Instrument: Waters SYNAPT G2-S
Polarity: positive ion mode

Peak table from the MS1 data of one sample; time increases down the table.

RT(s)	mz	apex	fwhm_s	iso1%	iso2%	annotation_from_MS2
876	597.4849	1.4e4	23	-	-
876	782.5080	1.2e4	51	67	-
876	259.1687	1.2e4	21	-	-
876	808.5195	8.8e3	37	28	-
876	809.4487	8.5e3	26	46	-
876	669.4815	5.5e3	35	46	-
876	790.5811	3.9e3	21	-	-
876	814.6247	3.3e3	86	-	-
876	830.6880	3.2e3	35	-	-
876	706.5059	2.6e3	34	-	-
876	849.2755	2.5e3	39	-	-
876	792.5926	2.4e3	56	-	-
876	689.5269	2.3e3	98	-	-
876	763.4641	2.1e3	26	-	-
876	717.4486	2.1e3	35	-	-
881	830.5655	1.2e6	39	50	-
881	738.5034	4.3e4	17	-	-
881	731.4121	1.7e4	14	-	-
881	675.3501	1.6e4	14	-	-
881	619.2877	1.5e4	14	-	-
881	790.5699	6.1e3	47	66	-
881	789.6119	5.3e3	46	-	-
881	691.4893	2.8e3	98	-	-
881	733.4197	2.7e3	35	-	-
881	848.6130	2.7e3	55	-	-
885	834.5964	2.1e5	47	46	13	C48H85NO8P+
885	750.5044	5.7e3	26	-	-
885	849.2643	2.7e3	63	-	-
885	785.4553	2.4e3	21	-	-
885	769.5924	2.3e3	72	-	-
885	782.9807	2.1e3	25	116	-
890	782.5664	4.5e6	39	46	13
890	820.5215	5.0e5	44	45	18
890	760.5815	3.5e5	56	43	10	PC 34:1, C42H82NO8P [M+H]+
890	745.4743	3.9e4	44	43	14
890	385.2724	2.1e4	81	26	-
890	772.4924	5.5e3	52	45	-
890	783.7655	3.7e3	39	60	-
890	723.4903	3.3e3	73	-	-
890	783.7979	3.2e3	34	86	-
890	782.9129	3.1e3	51	135	-
890	783.9978	3.1e3	47	105	-
890	784.2238	2.9e3	30	-	-
890	784.0697	2.6e3	34	-	-
890	784.3585	2.6e3	30	120	-
890	804.6683	2.5e3	55	69	-
890	783.1241	2.5e3	21	-	-
894	808.5806	9.3e5	42	46	-
894	761.4483	2.1e4	47	44	24
894	782.6190	1.0e4	35	55	-
894	800.5385	9.0e3	56	-	-
894	783.5213	5.8e3	34	51	51
894	783.9124	3.6e3	39	86	-
894	784.2390	3.5e3	25	-	-
894	784.0131	3.5e3	21	87	-
894	783.2278	3.2e3	26	60	-
894	717.5099	2.9e3	69	-	-
894	783.3367	2.4e3	47	-	-
894	783.0666	2.3e3	30	79	-
897	663.4513	1.7e6	16	43	9	Tris(2,4-di-tert-butylphenyl)phosphate, C42H63O4P [M+H]+
897	607.3889	2.0e5	16	37	8
897	701.4068	1.5e5	16	40	15
897	685.4329	1.4e5	16	43	10
897	495.2642	9.6e4	16	30	6
897	383.1397	9.3e4	16	21	-	C22H24O4P+
897	439.2019	8.9e4	16	26	-
897	327.0773	8.3e4	16	18	-
897	551.3264	5.9e4	16	36	-
897	708.5085	1.1e4	21	-	-
897	721.5018	7.6e3	16	-	-
897	251.0463	7.4e3	16	-	-
897	522.5956	6.1e3	16	-	-
897	783.9610	5.1e3	39	46	-
897	784.1961	2.8e3	34	109	-
897	783.1760	2.5e3	18	-	-
897	737.5438	2.4e3	16	-	-
902	846.5942	3.0e3	42	-	-
902	782.9511	2.7e3	39	-	-
902	784.0304	2.4e3	34	-	-
902	784.0950	2.3e3	34	-	-
902	758.2167	2.2e3	81	-	-
906	846.5335	1.0e5	60	44	-
906	764.5188	5.2e4	39	46	-
906	738.5029	4.6e4	22	45	-
906	849.5033	2.7e4	65	-	-
906	786.5016	1.9e4	39	44	-
906	760.4853	1.8e4	22	48	-
906	597.4854	1.6e4	17	42	-
906	746.5616	9.2e3	77	64	23
906	771.4886	9.1e3	51	-	-
906	802.4751	6.6e3	35	45	62
906	782.4631	5.7e3	39	74	37
906	735.5677	5.7e3	63	-	-
906	761.4993	4.8e3	30	-	-
906	808.4809	4.1e3	56	46	-
906	719.5281	3.4e3	51	70	-
906	777.4597	3.2e3	21	-	-
906	784.0536	2.9e3	42	-	-
906	783.1058	2.2e3	22	-	-
911	623.5008	1.9e4	39	43	-
911	714.5037	1.0e4	21	-	-
911	573.4852	5.6e3	21	-	-
911	698.5881	4.1e3	90	-	-
911	736.4845	3.9e3	21	-	-
911	846.7208	2.9e3	93	-	-
911	689.5267	2.2e3	26	-	-
915	792.5503	7.3e4	25	48	16	C45H79NO8P+
915	716.5191	3.1e4	21	46	11
915	820.5783	3.1e4	35	40	14
915	831.4947	2.4e4	65	54	23
915	814.5319	1.7e4	30	56	-
915	575.5009	1.7e4	25	44	-
915	770.4760	8.3e3	17	-	-
915	705.5022	5.1e3	34	-	-
915	754.4746	4.9e3	16	-	-
915	696.5730	3.4e3	81	-	-
915	577.5152	2.8e3	81	-	-
915	795.4933	2.7e3	22	-	-
915	722.5916	2.2e3	51	-	-
920	806.5658	1.7e6	26	47	-	PC 38:6, C46H80NO8P [M+H]+
920	828.5478	3.9e5	30	45	-	C46H80NO8P [M+Na]+
920	786.5954	1.1e5	65	45	13	PC 36:2, C44H84NO8P [M+H]+
920	818.5652	4.8e4	26	47	-
920	742.5348	3.4e4	21	41	-	C41H77NO8P+
920	467.2033	1.5e4	16	22	-
920	601.5154	1.3e4	21	36	-
920	840.5484	1.2e4	26	51	-
920	483.1774	1.1e4	16	-	-
920	830.5027	9.9e3	34	-	-
920	704.5199	9.6e3	21	-	-
920	842.5621	7.8e3	30	50	-
920	772.5809	7.2e3	77	-	-
920	645.4825	5.6e3	30	55	-
920	724.5266	4.3e3	16	-	-
920	785.5100	4.3e3	68	-	-
920	725.5245	4.0e3	21	-	-
920	781.4846	3.9e3	30	-	-
920	719.5178	3.4e3	30	70	-
923	844.5216	2.6e5	30	45	-
923	785.4488	1.3e4	30	43	-
923	741.5222	8.4e3	25	-	-
923	655.3126	8.1e3	17	47	-
923	806.5057	7.8e3	30	50	-
923	780.4957	7.0e3	35	58	-
923	441.2960	6.3e3	35	-	-
923	784.4937	5.3e3	55	-	-
923	677.2943	3.1e3	12	-	-
923	749.5071	3.1e3	30	-	-
923	781.4692	2.8e3	76	-	-
923	480.2767	2.7e3	42	-	-
927	780.5502	1.4e6	38	46	-	C44H78NO8P [M+H]+
927	802.5325	4.2e5	26	45	-	C44H78NNaO8P+
927	818.5062	3.0e5	26	44	-	C44H78KNO8P+
927	732.5497	1.2e5	26	38	13
927	730.5353	1.1e5	26	43	-	C40H77NO8P+
927	770.5026	3.5e4	21	44	24
927	768.5496	2.8e4	47	43	-
927	769.4797	2.7e4	25	-	-
927	743.4596	2.4e4	30	45	-
927	759.4332	1.6e4	26	46	-
927	790.5316	1.5e4	16	56	-
927	627.5301	7.7e3	21	-	-
927	619.4676	6.7e3	25	29	-
927	841.4964	5.4e3	38	-	-
927	457.2699	3.8e3	25	-	-
927	706.5319	3.7e3	30	43	-
927	783.4923	3.6e3	47	-	-
927	695.4599	3.0e3	16	-	-
927	745.5411	2.9e3	26	-	-
927	726.5034	2.7e3	30	-	-
927	693.4435	2.6e3	21	-	-
927	792.5951	2.6e3	25	-	-
927	124.0872	2.3e3	133	-	-
932	756.5506	5.2e5	17	42	-	C42H78NO8P [M+H]+
932	796.5214	3.6e5	21	41	20
932	778.5325	2.0e5	21	43	-
932	794.5063	1.5e5	17	45	-
932	623.3141	8.5e4	21	29	7
932	848.5357	8.3e4	21	41	-
932	645.2958	4.1e4	17	28	-
932	752.5168	3.9e4	21	44	-
932	824.5506	3.0e4	35	41	-
932	768.4903	2.9e4	21	-	-
932	661.2697	1.8e4	21	-	-
932	639.2881	1.5e4	12	27	-
932	737.4483	1.4e4	25	42	-
932	465.2340	1.1e4	17	-	-
932	719.4590	1.0e4	21	35	-
932	735.4326	7.9e3	21	34	-
932	701.5576	7.0e3	21	50	-
932	703.5707	6.7e3	35	40	-
932	723.5375	5.3e3	21	-	-
932	838.5051	5.3e3	14	25	80
932	747.4907	4.6e3	25	-	-
932	836.4863	3.7e3	17	-	-
932	782.2713	2.9e3	25	-	-
932	443.2516	2.5e3	14	-	-
936	758.5660	1.3e6	21	42	-	C42H81NO8P+
936	341.3042	1.0e5	17	20	3
936	565.3117	5.3e4	17	27	6
